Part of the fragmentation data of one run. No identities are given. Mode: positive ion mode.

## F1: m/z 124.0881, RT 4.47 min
peak_mz | rel_int
:--- | :---
90.9383 | 15
99.9491 | 26
113.9636 | 11
114.0149 | 15
117.9505 | 21
124.0889 | 100

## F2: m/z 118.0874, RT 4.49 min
peak_mz | rel_int
:--- | :---
104.0198 | 10
118.0864 | 100

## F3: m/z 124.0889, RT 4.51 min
peak_mz | rel_int
:--- | :---
116.9752 | 38
124.0879 | 100

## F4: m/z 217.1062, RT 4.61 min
peak_mz | rel_int
:--- | :---
131.0034 | 19
151.9441 | 9
151.9796 | 7
153.9393 | 10
174.9076 | 12
174.9945 | 12
176.9538 | 8
178.1200 | 10
192.9641 | 9
217.1052 | 100

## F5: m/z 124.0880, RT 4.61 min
peak_mz | rel_int
:--- | :---
80.0514 | 33
115.9652 | 25
124.0898 | 100

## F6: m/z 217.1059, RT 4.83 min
peak_mz | rel_int
:--- | :---
133.9265 | 15
134.9585 | 6
135.9281 | 8
153.9187 | 6
158.9675 | 7
169.1562 | 7
172.9933 | 7
179.0001 | 6
193.9102 | 7
217.1048 | 100

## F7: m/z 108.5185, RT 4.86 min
peak_mz | rel_int
:--- | :---
86.0078 | 60
87.0051 | 100
96.0117 | 21
97.0037 | 47

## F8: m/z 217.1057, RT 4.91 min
peak_mz | rel_int
:--- | :---
148.0101 | 9
151.9411 | 16
174.9550 | 7
176.0341 | 6
211.9391 | 4
217.1053 | 100

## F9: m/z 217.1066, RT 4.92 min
peak_mz | rel_int
:--- | :---
115.0783 | 11
131.0017 | 10
140.0525 | 12
145.9719 | 22
151.9397 | 14
171.0692 | 9
192.9105 | 11
193.9764 | 19
210.9202 | 11
217.1034 | 100

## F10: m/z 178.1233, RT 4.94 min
peak_mz | rel_int
:--- | :---
91.0549 | 16
119.0513 | 31
131.0043 | 7
137.9264 | 7
141.9967 | 6
142.0208 | 9
149.1005 | 7
154.9581 | 7
164.9855 | 13
178.1244 | 100

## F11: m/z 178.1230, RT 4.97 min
peak_mz | rel_int
:--- | :---
91.9614 | 6
118.9421 | 6
118.9738 | 6
119.0474 | 10
129.0527 | 8
137.9235 | 6
148.0352 | 8
155.9785 | 16
167.0100 | 6
178.1246 | 100

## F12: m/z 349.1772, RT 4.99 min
peak_mz | rel_int
:--- | :---
95.0152 | 12
194.0019 | 11
259.0583 | 11
274.9466 | 16
302.9745 | 13
304.0741 | 15
310.9535 | 11
323.8291 | 11
342.8807 | 13
349.1780 | 100

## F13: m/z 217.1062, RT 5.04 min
peak_mz | rel_int
:--- | :---
116.9680 | 3
133.9292 | 7
134.0137 | 7
153.9378 | 6
156.8892 | 5
171.9560 | 13
174.9433 | 4
195.0165 | 8
217.1063 | 100

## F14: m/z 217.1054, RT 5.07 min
peak_mz | rel_int
:--- | :---
116.9908 | 6
133.9309 | 25
134.9318 | 11
135.9280 | 14
173.9573 | 11
174.9564 | 9
176.9616 | 7
177.0555 | 11
194.9694 | 8
217.1053 | 100

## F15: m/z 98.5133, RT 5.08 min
peak_mz | rel_int
:--- | :---
78.0004 | 100
87.0082 | 85
90.9437 | 97
96.0051 | 39

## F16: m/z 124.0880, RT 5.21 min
peak_mz | rel_int
:--- | :---
80.0521 | 20
99.9448 | 16
101.9361 | 12
113.9646 | 18
115.9666 | 20
116.9693 | 15
124.0873 | 100

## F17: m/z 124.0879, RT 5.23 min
peak_mz | rel_int
:--- | :---
114.9643 | 20
115.9701 | 16
124.0880 | 100

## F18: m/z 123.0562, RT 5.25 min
peak_mz | rel_int
:--- | :---
78.0336 | 6
80.0496 | 6
90.9504 | 4
98.0152 | 6
115.9440 | 7
123.0558 | 100

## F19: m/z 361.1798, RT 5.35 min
peak_mz | rel_int
:--- | :---
112.1192 | 18
199.1010 | 13
257.9140 | 10
280.9424 | 11
293.8222 | 9
297.3489 | 12
297.9525 | 10
318.8991 | 15
322.9794 | 10
361.1777 | 100

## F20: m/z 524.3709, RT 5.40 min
peak_mz | rel_int
:--- | :---
104.1085 | 32
181.0351 | 12
184.0753 | 83
243.0827 | 11
260.0520 | 12
295.8440 | 12
370.7949 | 17
506.3578 | 23
521.3279 | 19
524.3755 | 100

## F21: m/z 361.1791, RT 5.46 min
peak_mz | rel_int
:--- | :---
174.8892 | 7
184.8856 | 6
192.9109 | 10
248.0256 | 6
288.9047 | 6
316.8995 | 9
325.9121 | 7
326.9440 | 8
359.2043 | 7
361.1793 | 100

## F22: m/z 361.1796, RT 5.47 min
peak_mz | rel_int
:--- | :---
102.0581 | 8
123.0588 | 7
189.0874 | 9
264.8036 | 7
287.0027 | 10
299.2590 | 10
306.9360 | 8
334.3757 | 8
359.2892 | 8
361.1840 | 100

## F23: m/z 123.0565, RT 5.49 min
peak_mz | rel_int
:--- | :---
90.9488 | 3
113.9637 | 12
123.0574 | 100

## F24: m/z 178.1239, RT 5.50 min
peak_mz | rel_int
:--- | :---
119.0532 | 18
120.0685 | 6
135.9270 | 12
153.9224 | 6
153.9391 | 8
154.9441 | 5
154.9603 | 6
160.0904 | 6
162.9755 | 6
178.1230 | 100

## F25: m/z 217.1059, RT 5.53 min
peak_mz | rel_int
:--- | :---
105.0702 | 14
126.9776 | 9
147.9765 | 7
151.9533 | 12
156.8916 | 8
174.9592 | 8
193.9815 | 9
204.1398 | 9
211.9522 | 10
217.1087 | 100

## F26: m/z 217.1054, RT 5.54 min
peak_mz | rel_int
:--- | :---
98.0711 | 14
115.9678 | 7
135.9272 | 12
149.0134 | 5
155.9705 | 8
163.0284 | 11
193.0007 | 5
217.1053 | 100

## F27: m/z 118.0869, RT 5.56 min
peak_mz | rel_int
:--- | :---
94.9447 | 3
118.0872 | 100

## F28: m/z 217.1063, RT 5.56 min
peak_mz | rel_int
:--- | :---
84.0559 | 7
128.0634 | 5
131.9743 | 7
133.9305 | 11
153.9394 | 5
174.9451 | 6
190.9894 | 7
193.9915 | 5
199.1257 | 3
217.1054 | 100

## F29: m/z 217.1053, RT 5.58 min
peak_mz | rel_int
:--- | :---
86.0975 | 12
135.0080 | 7
144.9960 | 5
169.9488 | 13
171.9468 | 14
188.9960 | 14
197.0439 | 15
201.1218 | 10
212.9925 | 7
217.1034 | 100

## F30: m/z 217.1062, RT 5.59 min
peak_mz | rel_int
:--- | :---
107.0921 | 10
135.9287 | 8
151.9423 | 12
153.9481 | 13
174.9532 | 6
175.9519 | 6
176.9537 | 13
176.9644 | 14
192.9725 | 13
217.1055 | 100

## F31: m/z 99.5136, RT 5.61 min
peak_mz | rel_int
:--- | :---
77.9981 | 15
95.9992 | 18
97.0110 | 47
99.5134 | 100

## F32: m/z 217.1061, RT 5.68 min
peak_mz | rel_int
:--- | :---
115.0527 | 8
151.9397 | 16
159.9745 | 9
192.9543 | 8
193.9978 | 7
195.0276 | 11
202.9844 | 8
212.9990 | 8
213.9742 | 9
217.1045 | 100

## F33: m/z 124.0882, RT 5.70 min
peak_mz | rel_int
:--- | :---
113.9644 | 72
116.9714 | 31
124.0888 | 100

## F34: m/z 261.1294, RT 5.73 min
peak_mz | rel_int
:--- | :---
154.9331 | 12
172.9790 | 7
176.0007 | 15
177.9958 | 9
194.9671 | 6
215.1070 | 13
238.8927 | 11
248.9377 | 13
251.9191 | 13
261.1330 | 100

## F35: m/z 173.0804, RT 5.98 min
peak_mz | rel_int
:--- | :---
130.0835 | 8
131.9656 | 8
132.8924 | 7
137.9632 | 16
143.9771 | 14
151.9408 | 8
154.9626 | 4
167.9762 | 7
173.0786 | 100

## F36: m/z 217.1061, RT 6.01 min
peak_mz | rel_int
:--- | :---
140.0049 | 10
151.1717 | 6
151.9397 | 10
162.0064 | 6
174.8997 | 6
188.9951 | 7
191.1261 | 8
192.9238 | 10
194.9664 | 13
217.1068 | 100

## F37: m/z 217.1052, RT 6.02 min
peak_mz | rel_int
:--- | :---
97.9905 | 5
133.9296 | 18
137.9236 | 5
153.9368 | 7
169.9548 | 8
174.9567 | 7
206.0160 | 5
210.9556 | 6
210.9842 | 6
217.1073 | 100

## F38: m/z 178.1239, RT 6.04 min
peak_mz | rel_int
:--- | :---
84.9614 | 7
119.0520 | 30
131.0045 | 10
136.1314 | 7
151.9850 | 8
154.0016 | 10
155.9335 | 9
159.9756 | 8
162.0032 | 9
178.1242 | 100

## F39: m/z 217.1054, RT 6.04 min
peak_mz | rel_int
:--- | :---
97.9940 | 13
133.9305 | 30
133.9688 | 16
135.9249 | 15
151.9341 | 12
188.1152 | 28
197.1381 | 15
199.0559 | 20
210.9920 | 16
217.1070 | 100

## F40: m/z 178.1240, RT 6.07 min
peak_mz | rel_int
:--- | :---
119.0494 | 23
130.9993 | 5
131.0818 | 7
135.9187 | 7
149.0135 | 6
153.9415 | 11
153.9611 | 13
161.0643 | 8
167.0431 | 11
178.1254 | 100

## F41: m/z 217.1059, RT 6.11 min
peak_mz | rel_int
:--- | :---
133.9312 | 13
133.9760 | 4
135.9277 | 4
183.0105 | 4
192.9159 | 5
192.9705 | 5
194.9718 | 3
206.1895 | 10
217.1050 | 100

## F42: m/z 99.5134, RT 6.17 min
peak_mz | rel_int
:--- | :---
87.0050 | 100
90.0088 | 23
96.0097 | 43
97.0103 | 55
97.0335 | 46

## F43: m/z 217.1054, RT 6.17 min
peak_mz | rel_int
:--- | :---
131.0032 | 12
149.0145 | 9
150.9651 | 6
151.9724 | 11
157.0648 | 8
174.9471 | 8
183.0356 | 7
193.9922 | 11
210.9950 | 6
217.1034 | 100

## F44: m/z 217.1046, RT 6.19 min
peak_mz | rel_int
:--- | :---
81.0679 | 9
133.9316 | 10
143.1064 | 8
151.9726 | 13
158.0784 | 7
169.9404 | 8
174.9468 | 10
177.0553 | 8
210.9276 | 8
217.1073 | 100

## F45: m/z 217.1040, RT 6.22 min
peak_mz | rel_int
:--- | :---
109.1023 | 8
151.9448 | 7
152.9856 | 7
153.9417 | 7
176.9498 | 11
196.0567 | 10
205.9954 | 8
213.0023 | 6
215.0210 | 8
217.1067 | 100

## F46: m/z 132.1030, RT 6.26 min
peak_mz | rel_int
:--- | :---
86.0978 | 47
97.0067 | 12
110.0182 | 13
120.0239 | 17
132.1034 | 100

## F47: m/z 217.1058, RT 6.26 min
peak_mz | rel_int
:--- | :---
80.9498 | 7
133.9339 | 7
136.9533 | 5
151.9350 | 9
172.9522 | 7
210.9797 | 13
211.0167 | 11
217.1045 | 100

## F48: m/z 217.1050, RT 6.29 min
peak_mz | rel_int
:--- | :---
133.9281 | 20
135.9285 | 6
168.8646 | 6
172.9773 | 5
183.0144 | 9
190.0352 | 8
191.9703 | 6
194.9690 | 6
217.1058 | 100

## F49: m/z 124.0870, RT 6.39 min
peak_mz | rel_int
:--- | :---
113.9640 | 7
124.0878 | 100

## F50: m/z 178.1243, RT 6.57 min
peak_mz | rel_int
:--- | :---
118.9447 | 8
119.0465 | 17
121.0666 | 7
131.0076 | 7
135.9271 | 9
135.9450 | 7
137.1107 | 7
153.9357 | 5
160.9161 | 5
178.1227 | 100

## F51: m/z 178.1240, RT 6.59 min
peak_mz | rel_int
:--- | :---
114.9706 | 6
119.0499 | 28
135.9273 | 3
137.9643 | 4
153.9368 | 9
155.9768 | 6
159.0063 | 5
178.1228 | 100

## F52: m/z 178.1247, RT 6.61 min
peak_mz | rel_int
:--- | :---
119.0473 | 23
121.0978 | 8
130.9988 | 6
131.0854 | 7
135.0697 | 5
135.9282 | 11
155.9824 | 9
160.0631 | 5
168.9850 | 5
178.1246 | 100

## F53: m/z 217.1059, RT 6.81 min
peak_mz | rel_int
:--- | :---
149.9996 | 6
153.9335 | 7
154.9332 | 11
156.8665 | 9
176.0448 | 12
176.9724 | 8
178.9123 | 6
192.9737 | 9
194.9597 | 6
217.1073 | 100

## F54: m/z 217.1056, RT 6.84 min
peak_mz | rel_int
:--- | :---
129.0680 | 13
131.9410 | 9
133.9346 | 18
151.9418 | 16
182.0801 | 18
193.9798 | 11
198.1817 | 10
201.1867 | 10
206.0792 | 12
217.1054 | 100

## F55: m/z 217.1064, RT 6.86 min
peak_mz | rel_int
:--- | :---
133.9271 | 5
174.9346 | 3
174.9608 | 7
176.9589 | 6
181.0107 | 8
188.0037 | 5
195.0483 | 12
202.0110 | 10
212.9919 | 5
217.1040 | 100

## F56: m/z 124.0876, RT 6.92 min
peak_mz | rel_int
:--- | :---
115.9609 | 6
124.0872 | 100

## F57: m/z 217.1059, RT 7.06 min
peak_mz | rel_int
:--- | :---
110.9127 | 7
135.9692 | 7
153.9370 | 4
159.0923 | 9
167.1453 | 11
170.9854 | 7
173.1045 | 9
217.1071 | 100

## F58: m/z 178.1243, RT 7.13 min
peak_mz | rel_int
:--- | :---
120.0541 | 5
135.9253 | 12
153.9491 | 5
178.1257 | 100

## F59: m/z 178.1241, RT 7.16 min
peak_mz | rel_int
:--- | :---
103.0421 | 6
112.9139 | 4
116.9999 | 5
119.0490 | 11
135.9284 | 4
140.0175 | 6
153.9383 | 6
155.9750 | 12
158.9629 | 5
178.1243 | 100

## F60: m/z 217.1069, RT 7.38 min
peak_mz | rel_int
:--- | :---
115.9595 | 9
116.0692 | 5
133.9278 | 6
151.9402 | 18
174.9656 | 17
176.9505 | 10
192.9801 | 7
217.1059 | 100

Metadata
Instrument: maXis
Sample: run type: pooled QC
Study: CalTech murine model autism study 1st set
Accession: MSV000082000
